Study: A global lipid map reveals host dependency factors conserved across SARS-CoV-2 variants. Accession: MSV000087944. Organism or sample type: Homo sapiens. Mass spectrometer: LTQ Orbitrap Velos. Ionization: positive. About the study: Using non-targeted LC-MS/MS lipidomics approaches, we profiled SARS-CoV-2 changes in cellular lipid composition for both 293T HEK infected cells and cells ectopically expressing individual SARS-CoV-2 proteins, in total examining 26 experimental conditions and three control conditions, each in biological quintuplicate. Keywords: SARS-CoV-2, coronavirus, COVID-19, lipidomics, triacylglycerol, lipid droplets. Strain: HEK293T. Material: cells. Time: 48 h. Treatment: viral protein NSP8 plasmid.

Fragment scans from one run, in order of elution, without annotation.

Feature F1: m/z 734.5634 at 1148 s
       m/z      Abund
   184.026        100
   185.021         29
   186.010         13

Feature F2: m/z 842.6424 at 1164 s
       m/z      Abund
   184.024          8
   656.771          3
   657.619         24
   659.597          6
   701.516         26
   741.520          3
   760.473         45
   782.554          5
   783.543         26
   784.546        100

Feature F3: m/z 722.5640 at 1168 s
       m/z      Abund
   184.074        100
   185.078         26
   186.079         11
   722.560          7

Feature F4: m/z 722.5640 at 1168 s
       m/z      Abund
   184.069        100
   185.050         32
   186.046         12
   598.534         14
   705.544          5

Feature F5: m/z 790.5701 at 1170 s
       m/z      Abund
   183.995         26
   550.284          3
   605.621        100
   647.542          2
   648.490         25
   649.481         21
   745.651          5
   746.456         26
   747.435         10

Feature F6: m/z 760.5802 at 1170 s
       m/z      Abund
   184.063        100
   185.042         24
   186.026          8
   478.189          3
   701.571          7
   717.508          2

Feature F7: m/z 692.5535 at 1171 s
       m/z      Abund
   184.054          2
   184.074        100
   185.078         26
   186.079         10
   692.556          9

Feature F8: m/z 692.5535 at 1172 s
       m/z      Abund
   184.030        100
   185.011         29
   186.002         13
   451.244          4
   452.295          3
   551.438          3

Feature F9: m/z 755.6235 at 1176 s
       m/z      Abund
   184.029        100
   185.020         27
   186.049          8
   572.548          4
   695.394          3
   696.466         13

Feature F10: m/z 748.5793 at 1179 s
       m/z      Abund
   184.033        100
   185.056         27
   186.061         12
   624.538          4

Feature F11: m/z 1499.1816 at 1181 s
       m/z      Abund
   746.511        100
   747.578          3
   752.565          8
   753.560         97
   760.509         15
   766.820          2
   767.609         14
   929.619          4
   936.616          6
  1440.180          4

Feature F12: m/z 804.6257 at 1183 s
       m/z      Abund
   184.103          8
   605.570         88
   619.611         55
   631.629          3
   663.620         56
   664.521          2
   744.794          4
   745.608         18
   746.622        100
   761.541          5

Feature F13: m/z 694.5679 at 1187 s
       m/z      Abund
   184.054          2
   184.074        100
   185.078         29
   186.079         13

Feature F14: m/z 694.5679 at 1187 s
       m/z      Abund
   184.063        100
   185.064         30
   186.047         14

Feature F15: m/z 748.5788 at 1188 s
       m/z      Abund
   184.075        100
   185.078         25
   186.079         10
   385.276          5
   748.585          3

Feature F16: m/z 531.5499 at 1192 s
       m/z      Abund
   105.001          4
   184.071          2
   259.314         12
   271.314        100
   289.325         22
   513.542          2

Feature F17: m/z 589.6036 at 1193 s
       m/z      Abund
   135.086         11
   177.098          7
   181.083          6
   251.204          8
   265.150         11
   309.307          7
   512.440          8
   513.585         69
   531.386        100
   571.658         26

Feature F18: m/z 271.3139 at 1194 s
       m/z      Abund
    95.025          8
    99.102         15
   107.083         51
   117.159         10
   121.056         66
   135.058        100
   177.167         15
   191.223         17
   253.212         48
   254.987          7

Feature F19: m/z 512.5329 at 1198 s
       m/z      Abund
   242.250         11
   258.310          6
   270.308         57
   271.314         74
   288.319         20
   289.325        100
   291.974          4
   495.533         14
   502.565          4
   512.533         39

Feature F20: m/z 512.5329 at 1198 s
       m/z      Abund
   242.300          6
   259.288          3
   270.310         12
   271.305        100
   288.324          3
   289.303         38
   483.518         11
   493.812          3
   494.727         10
   495.539         78

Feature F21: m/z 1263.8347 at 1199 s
       m/z      Abund
   810.711          9
   867.828          9
   896.812         10
   950.714         12
   970.773         72
   971.702         73
   972.658        100
  1112.946         11
  1234.195          8
  1245.776         15

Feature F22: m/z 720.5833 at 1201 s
       m/z      Abund
   184.037        100
   185.041         31
   186.049         11

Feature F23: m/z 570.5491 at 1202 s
       m/z      Abund
   123.114          6
   135.078         12
   137.170          5
   149.099          8
   207.208          6
   225.208         44
   254.312         20
   272.319        100
   328.388         14
   496.589         12

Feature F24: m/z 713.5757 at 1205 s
       m/z      Abund
   226.227          3
   272.298          3
   273.302          3
   315.341          2
   324.011          2
   570.548         10
   571.555         13
   572.484          2
   572.557        100

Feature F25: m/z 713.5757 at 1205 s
       m/z      Abund
   570.600         11
   571.736         18
   572.623        100

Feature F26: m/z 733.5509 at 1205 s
       m/z      Abund
   120.967         55
   145.999          5
   164.009        100
   184.074         16
   272.298          4
   448.284          8
   570.551         86
   592.533         82
   690.510         19
   733.552          5

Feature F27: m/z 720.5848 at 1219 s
       m/z      Abund
   184.074        100
   184.095          3
   185.078         26
   186.079         11
   720.585          3

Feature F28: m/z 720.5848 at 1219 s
       m/z      Abund
   184.036        100
   185.018         31
   186.026         13

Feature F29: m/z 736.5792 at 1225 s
       m/z      Abund
   184.074        100
   185.078         25
   186.079         11

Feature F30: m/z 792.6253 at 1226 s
       m/z      Abund
   184.046         20
   526.458          2
   605.703          3
   606.792          3
   607.619         22
   651.584        100
   733.569         14
   734.645         57
   749.556          7
   774.709         11

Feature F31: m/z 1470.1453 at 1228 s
       m/z      Abund
   734.563         67
   735.580        100
   736.562         53
   748.613          9
   749.585         14
   750.596          8
   917.718          3
   918.679          6
   919.651          4
  1411.143          5

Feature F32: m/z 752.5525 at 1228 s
       m/z      Abund
   364.308         88
   365.312        100
   366.309         49
   387.347         31
   388.340         68
   389.361         41
   390.330         35
   391.321         45
   392.311         27
   734.620         63

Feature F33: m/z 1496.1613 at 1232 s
       m/z      Abund
   734.555         62
   735.579         84
   736.545         48
   748.525          9
   749.537         14
   760.522         60
   761.559        100
   762.551         54
   775.584         15
  1437.047         10

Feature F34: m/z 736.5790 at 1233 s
       m/z      Abund
   184.074        100
   185.078         26
   186.079         12

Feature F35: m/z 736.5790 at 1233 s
       m/z      Abund
   183.983        100
   185.015         29
   185.989         12

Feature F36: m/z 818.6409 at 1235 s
       m/z      Abund
   183.980         99
   480.385          4
   578.406         13
   633.643          4
   677.519         21
   760.513        100

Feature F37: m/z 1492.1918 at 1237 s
       m/z      Abund
   730.575          3
   731.630         48
   732.602         50
   746.692          4
   760.580         71
   761.632         67
   774.624          7
   775.570         12
   943.579         95
   944.611        100

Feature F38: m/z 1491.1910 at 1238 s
       m/z      Abund
   730.815          9
   731.615         56
   745.648          4
   760.575        100
   761.659          4
   774.627          9
   914.666          3
   943.004         22
   943.661        100
   944.394          3

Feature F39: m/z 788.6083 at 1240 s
       m/z      Abund
   183.997        100
   185.031         26
   185.998         10

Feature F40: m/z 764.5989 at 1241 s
       m/z      Abund
   184.074        100
   184.098          2
   185.078         46
   186.079         50
   187.082         11
   188.083          2

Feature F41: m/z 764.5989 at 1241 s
       m/z      Abund
   184.004        100
   185.021         51
   186.014         42
   187.120         11

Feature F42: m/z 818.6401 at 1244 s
       m/z      Abund
   184.105          8
   633.728         44
   677.601         23
   758.651          2
   760.575        100
   761.343          3

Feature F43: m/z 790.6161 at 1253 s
       m/z      Abund
   120.967          2
   125.000          3
   164.009          4
   184.074        100
   185.078         43
   186.079         45
   187.082         10
   627.535          2
   649.519          6

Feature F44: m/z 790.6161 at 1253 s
       m/z      Abund
   184.018        100
   185.003         49
   186.012         50
   187.105          9
   649.528         51
   667.579          3
   731.476         21
   746.861          7
   747.478         40

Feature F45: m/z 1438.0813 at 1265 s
       m/z      Abund
   577.615         86
   578.837         32
   579.669         12
   719.273        100
   720.404         40
  1256.120         11
  1391.148          3
  1395.471         11

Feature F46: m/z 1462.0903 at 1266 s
       m/z      Abund
   577.565         86
   579.836          6
   603.662        100
   718.474         49
   730.659         18
   741.699         22
   742.443          6
   744.726         78
   759.215          5
   923.638         14

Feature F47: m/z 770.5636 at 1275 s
       m/z      Abund
   184.072         14
   627.623         10
   628.737         18
   629.631        100

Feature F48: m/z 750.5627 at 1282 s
       m/z      Abund
   184.002        100
   185.012         18
   186.086          7
   364.280          6
   392.257         10
   626.583         23
   663.450          9
   706.363          9
   707.451         21
   750.561         24

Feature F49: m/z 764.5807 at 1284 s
       m/z      Abund
   184.007          2
   280.276          4
   361.262          4
   378.272        100
   387.284         55
   404.266         13
   623.449          3
   746.543         15

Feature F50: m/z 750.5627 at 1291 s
       m/z      Abund
   120.967          2
   146.983          3
   164.010          3
   184.074        100
   185.078         26
   186.079         11
   387.293          4
   462.338          3
   603.540          2
   707.504          3

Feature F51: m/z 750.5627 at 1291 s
       m/z      Abund
   184.047        100
   185.063         27
   364.370         29
   387.354         19
   392.299         36
   609.733         21
   626.551         30
   652.648         26
   691.626         22
   707.502         68

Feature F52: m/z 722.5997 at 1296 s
       m/z      Abund
   184.074        100
   185.078         25
   186.079         11

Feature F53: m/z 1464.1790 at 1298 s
       m/z      Abund
   720.587        100
   734.635         12
   743.861          7
   744.625         61
   745.338          3
   758.603         13
   903.571          5
   927.604          8
  1405.184          5

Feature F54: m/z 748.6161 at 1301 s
       m/z      Abund
   184.049        100
   185.038         28
   186.041         12
   386.339          5
   483.306          4
   607.596          8
   625.627          4
   705.487         66

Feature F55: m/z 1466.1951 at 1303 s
       m/z      Abund
   720.489         95
   721.510          3
   722.543          2
   734.554         15
   746.501        100
   760.583         14
   903.622          7
   929.163          4
   929.781          4
  1406.959          8

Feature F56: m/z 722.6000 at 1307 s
       m/z      Abund
   184.074        100
   185.078         26
   186.079         10

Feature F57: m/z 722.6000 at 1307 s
       m/z      Abund
   184.004        100
   185.024         31
   186.027         13
   705.500          6

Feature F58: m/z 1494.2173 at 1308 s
       m/z      Abund
   746.571         59
   747.622        100
   748.621         50
   760.598          7
   761.610         18
   762.641          8
   929.791          3
   930.672          8
   931.630          5
  1435.263          5

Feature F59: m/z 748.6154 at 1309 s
       m/z      Abund
   184.029        100
   185.025         31
   186.038         11

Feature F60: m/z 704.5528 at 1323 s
       m/z      Abund
   184.074         13
   266.283          8
   267.288         11
   311.260         13
   312.263         13
   313.266          8
   339.291         56
   340.294        100
   341.297         60
   365.266         15

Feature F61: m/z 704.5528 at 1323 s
       m/z      Abund
   339.350         19
   340.375         36
   341.349         21
   364.346         64
   365.355        100
   366.348         59
   393.374         22
   394.375         16
   563.575         89
   686.611         37

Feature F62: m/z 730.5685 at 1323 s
       m/z      Abund
   339.253         18
   340.294         27
   341.291         16
   390.268         66
   391.276        100
   392.246         61
   589.536          3
   712.489         29

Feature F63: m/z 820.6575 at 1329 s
       m/z      Abund
   184.115          8
   635.669          8
   678.781          4
   679.703         18
   760.654          6
   761.629         45
   762.565        100
   763.262          2
   777.565          5
   802.794          5

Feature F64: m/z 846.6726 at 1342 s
       m/z      Abund
   661.663         97
   705.598        100
   706.219          5
   786.643          4
   787.967          9
   788.662         62

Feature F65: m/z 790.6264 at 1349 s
       m/z      Abund
   125.001          2
   167.981          3
   184.075        100
   185.078         21
   186.079          7
   441.240          2
   506.265          3

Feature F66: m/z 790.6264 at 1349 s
       m/z      Abund
   183.979        100
   185.026         21
   185.992          7
   441.226          6
   443.240          3
   506.234         21
   508.216          4
   746.552          5
   747.488         10

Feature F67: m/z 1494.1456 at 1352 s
       m/z      Abund
   605.490         96
   606.586        100
   607.501         37
   723.590         16
   734.525          3
   746.338         46
   747.509         89
   748.672         40
   943.848          5
  1435.807          9

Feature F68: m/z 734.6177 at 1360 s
       m/z      Abund
   183.986         25
   465.238          3
   493.450          4
   494.280          4
   537.657          3
   555.489          5
   593.527        100
   614.538          8
   636.521         24

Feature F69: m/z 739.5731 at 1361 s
       m/z      Abund
   264.332         48
   400.305         10
   558.605         51
   559.629         35
   560.655         10
   561.666          8
   576.661         17
   577.622         14
   695.585        100
   696.590         84

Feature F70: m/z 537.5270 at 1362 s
       m/z      Abund
   127.127          9
   141.184         21
   155.177         17
   225.174         31
   239.289         18
   281.245        100
   282.325         11
   297.330         34
   299.326         12
   519.385         10

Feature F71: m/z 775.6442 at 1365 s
       m/z      Abund
   120.967          2
   146.982          4
   184.074        100
   185.078         16
   186.079          5
   632.572          3
   634.583          9
   650.589          2
   651.592         14
   677.549          4

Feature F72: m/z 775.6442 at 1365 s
       m/z      Abund
   184.046         37
   386.344         14
   632.687         13
   633.648         19
   634.571        100
   651.599         41
   677.590         25
   717.630         20
   732.550         14
   733.526         75

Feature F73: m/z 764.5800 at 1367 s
       m/z      Abund
   120.967         15
   164.009         21
   184.075         22
   250.255         12
   262.255        100
   264.270          6
   280.265         11
   601.560          7
   623.541          8
   721.519         22

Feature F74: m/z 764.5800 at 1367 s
       m/z      Abund
   184.076          7
   262.274         54
   584.025          8
   584.647         73
   586.710         12
   602.652         29
   623.599          8
   641.644          5
   720.949         10
   721.571        100

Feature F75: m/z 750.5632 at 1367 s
       m/z      Abund
   120.967          9
   164.009         14
   184.074        100
   185.078         24
   186.079         10
   587.544          5
   609.520          6
   626.585          3
   707.499         14
   750.555          4

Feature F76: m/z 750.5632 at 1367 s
       m/z      Abund
   184.039         55
   185.090         14
   364.362          5
   387.424          5
   609.497         23
   625.700         12
   626.645         28
   663.599          5
   706.594          5
   707.582        100

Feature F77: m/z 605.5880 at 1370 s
       m/z      Abund
   265.258          6
   299.281         79
   300.302          4
   341.327         13
   346.368         75
   569.751          6
   570.578        100
   586.999          3
   588.531         87
   589.307          2

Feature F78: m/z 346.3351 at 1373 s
       m/z      Abund
    83.096          6
    85.119          5
    95.078         11
    99.124          5
   121.116         21
   135.118         23
   158.201          7
   163.199          7
   254.318         57
   272.339        100

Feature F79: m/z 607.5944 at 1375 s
       m/z      Abund
   299.267         21
   300.300         32
   301.278         25
   346.344         16
   347.406         35
   348.393         22
   551.339         76
   572.633        100
   589.776         15
   590.594         73

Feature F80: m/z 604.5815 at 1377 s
       m/z      Abund
   264.306        100
   282.303         11
   299.252         44
   345.332         36
   347.366          6
   568.678          5
   569.553         57
   574.644         13
   586.606         90
   587.622         52

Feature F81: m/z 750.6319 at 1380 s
       m/z      Abund
   184.065        100
   185.049         27
   186.044         12

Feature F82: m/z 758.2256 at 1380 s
       m/z      Abund
   149.046         44
   167.056         26
   221.086         29
   225.044         30
   239.096         29
   281.053         35
   299.063        100
   355.072         41
   359.030         74
   415.039         48

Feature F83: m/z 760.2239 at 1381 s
       m/z      Abund
   149.046         31
   184.074        100
   299.064         55
   300.064         23
   301.061         28
   355.073         24
   359.030         28
   361.028         26
   417.037         29
   431.090         20

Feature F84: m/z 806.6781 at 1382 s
       m/z      Abund
   294.278          5
   392.252        100
   415.273         59
   418.340          4
   420.288          4
   421.272          7
   422.359          4
   497.321          5
   665.597          7
   788.562         16

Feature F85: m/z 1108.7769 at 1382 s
       m/z      Abund
   604.587         46
   735.647          5
   766.766         10
   798.539          4
   860.560          4
   928.629         13
   944.588          6
  1026.217          5
  1077.055          4
  1090.714        100

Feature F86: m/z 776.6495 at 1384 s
       m/z      Abund
   184.005        100
   185.004         23
   186.079          7
   414.322          3
   483.246          2
   635.496          8
   653.645          3
   733.459         52

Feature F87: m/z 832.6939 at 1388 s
       m/z      Abund
   415.359         16
   418.241         46
   523.437         11
   647.616          9
   691.565         61
   730.671         19
   731.547         45
   773.587         10
   774.527        100
   789.548         13

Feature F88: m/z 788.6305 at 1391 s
       m/z      Abund
   184.033         10
   392.282          4
   589.519          3
   647.699          2
   729.713         11
   730.825        100

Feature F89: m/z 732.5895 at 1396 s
       m/z      Abund
   184.074         32
   339.292         72
   340.295        100
   341.298         62
   367.322          9
   368.327         15
   369.329         12
   393.298         13
   394.300          9
   591.575         42

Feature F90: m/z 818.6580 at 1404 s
       m/z      Abund
   184.013        100
   185.041         18
   186.021          4

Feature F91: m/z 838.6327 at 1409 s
       m/z      Abund
   146.983        100
   467.256          4
   633.585         43
   652.603          2
   653.608          9
   654.611         29
   655.564         58
   778.604         11
   779.559         19
   838.635          8

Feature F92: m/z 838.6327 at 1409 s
       m/z      Abund
   655.619         15
   777.934          7
   778.774         37
   779.843        100

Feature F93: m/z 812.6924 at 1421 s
       m/z      Abund
   146.982         12
   155.182          3
   184.075        100
   207.999         15
   230.814          3
   264.270          5
   265.275          8
   507.030          5
   605.563          5
   717.053          3

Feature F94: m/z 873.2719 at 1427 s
       m/z      Abund
   120.967         68
   146.983         25
   164.009        100
   184.074         18
   709.615         39
   710.622         23
   731.599         98
   732.601         67
   813.581         15
   814.579         15

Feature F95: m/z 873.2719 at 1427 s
       m/z      Abund
   731.667         87
   732.655         44
   749.752          7
   788.742          9
   790.679         14
   791.699          9
   813.641         71
   814.652         34
   829.578        100
   830.645         64

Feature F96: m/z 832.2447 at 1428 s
       m/z      Abund
   149.046         16
   184.075         51
   221.086         25
   225.045         14
   239.097         25
   281.053         14
   299.064         44
   355.072        100
   359.031         23
   415.040         23

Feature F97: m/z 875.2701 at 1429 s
       m/z      Abund
   184.124         56
   550.323         14
   689.841         20
   690.742         18
   733.725         17
   790.739         12
   814.658         19
   815.718        100
   816.662         39
   831.694         22

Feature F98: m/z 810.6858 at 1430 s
       m/z      Abund
   146.983        100
   164.009         27
   184.074         40
   262.255         24
   605.549         26
   626.589         21
   627.604         83
   647.606         22
   669.580         24
   751.579         79

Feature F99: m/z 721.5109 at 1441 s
       m/z      Abund
   108.091          4
   124.939          4
   184.074        100
   185.079          7
   206.242          4
   437.205         14
   449.988          4
   465.241          8
   566.946          4
   671.013          4

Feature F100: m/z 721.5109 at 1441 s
       m/z      Abund
   184.074         58
   185.067          6
   437.196         33
   465.168         12
   597.534          9
   623.610          8
   661.363         11
   663.541          7
   703.665         19
   721.518        100

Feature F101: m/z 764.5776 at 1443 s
       m/z      Abund
   102.128          2
   146.983         28
   184.074          3
   600.611          4
   618.624          2
   640.604        100

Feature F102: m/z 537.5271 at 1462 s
       m/z      Abund
   127.059         16
   141.118         23
   155.202         26
   169.119         23
   183.179         13
   225.177         41
   239.268         22
   263.240         39
   281.205        100
   297.300         46

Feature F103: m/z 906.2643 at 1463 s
       m/z      Abund
   149.046         38
   167.056         22
   221.085         46
   225.044         35
   239.096         58
   299.064         58
   355.072        100
   359.030         88
   415.038         23
   429.092         22

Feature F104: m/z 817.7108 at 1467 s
       m/z      Abund
   184.013        100
   185.040         22
   186.066          5
   798.661         16
   799.669         16

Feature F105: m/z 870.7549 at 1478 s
       m/z      Abund
   184.042         12
   632.627         20
   650.552         11
   794.012         14
   794.695        100
   810.897          2
   811.892         12
   812.644         39
   813.385          2

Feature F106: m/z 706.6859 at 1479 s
       m/z      Abund
   130.096          6
   178.066          6
   184.074        100
   194.198          6
   213.063          6
   338.032          7
   498.601          6
   580.368         14
   602.577          7
   634.604          8

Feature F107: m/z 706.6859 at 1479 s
       m/z      Abund
   184.150         39
   565.629         25
   575.482         13
   580.238         62
   630.584         40
   646.464         13
   648.650        100
   666.409         12
   675.754         18
   688.683         17

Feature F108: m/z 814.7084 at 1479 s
       m/z      Abund
   125.001          4
   174.195          3
   184.074        100
   185.078          9
   252.271          5
   264.270         21
   265.273         20
   266.278          9
   282.281          3
   716.721          3

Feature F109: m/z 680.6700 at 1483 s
       m/z      Abund
   358.380         10
   373.462          9
   399.331          7
   439.220          8
   604.594         45
   620.631         16
   622.610         45
   644.645         14
   662.561        100
   663.471         66

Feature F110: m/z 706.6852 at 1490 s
       m/z      Abund
   177.982          4
   184.074        100
   265.944          4
   301.821          4
   421.336          4
   425.505          4
   443.827          4
   473.834          4
   580.373          7
   665.282          5

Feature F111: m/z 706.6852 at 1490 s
       m/z      Abund
   184.071        100
   357.344         24
   453.287         24
   565.606         37
   579.422         20
   580.411         86
   630.674         21
   675.742         35
   688.626         72
   689.690         25

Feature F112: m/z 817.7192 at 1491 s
       m/z      Abund
   183.986        100
   184.968          5
   671.729          4
   676.646         11
   693.654          8
   798.680          4
   799.682         15

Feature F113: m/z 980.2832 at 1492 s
       m/z      Abund
   149.046         53
   167.056         36
   221.086         52
   225.044         51
   239.096         54
   281.053         33
   299.063        100
   355.072         79
   359.030         99
   415.040         39

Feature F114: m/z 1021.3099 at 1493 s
       m/z      Abund
   411.394         22
   627.684         28
   834.795         25
   837.955         33
   848.108         22
   953.325         42
   961.851        100
   962.794         87
   976.920         37
  1003.920         95

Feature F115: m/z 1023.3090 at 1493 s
       m/z      Abund
   839.767         44
   840.779         25
   879.815          6
   941.734          8
   948.056          6
   962.964          9
   963.830         93
   964.791        100
   977.964         11
  1004.844          9

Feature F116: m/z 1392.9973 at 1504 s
       m/z      Abund
   742.405         20
   818.628         81
   825.531         44
   843.562         80
   854.644         61
   872.742         51
  1111.407         22
  1124.634         18
  1350.011         40
  1375.021        100

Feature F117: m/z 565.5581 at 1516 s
       m/z      Abund
   127.085         30
   141.111         25
   155.095         28
   169.155         36
   183.153         37
   197.114         25
   253.210         39
   291.265         48
   297.249         61
   309.255        100

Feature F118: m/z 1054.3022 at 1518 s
       m/z      Abund
   149.046         31
   184.074        100
   221.086         35
   225.044         39
   239.097         32
   285.012         26
   299.064         56
   355.072         62
   359.030         44
   415.041         20
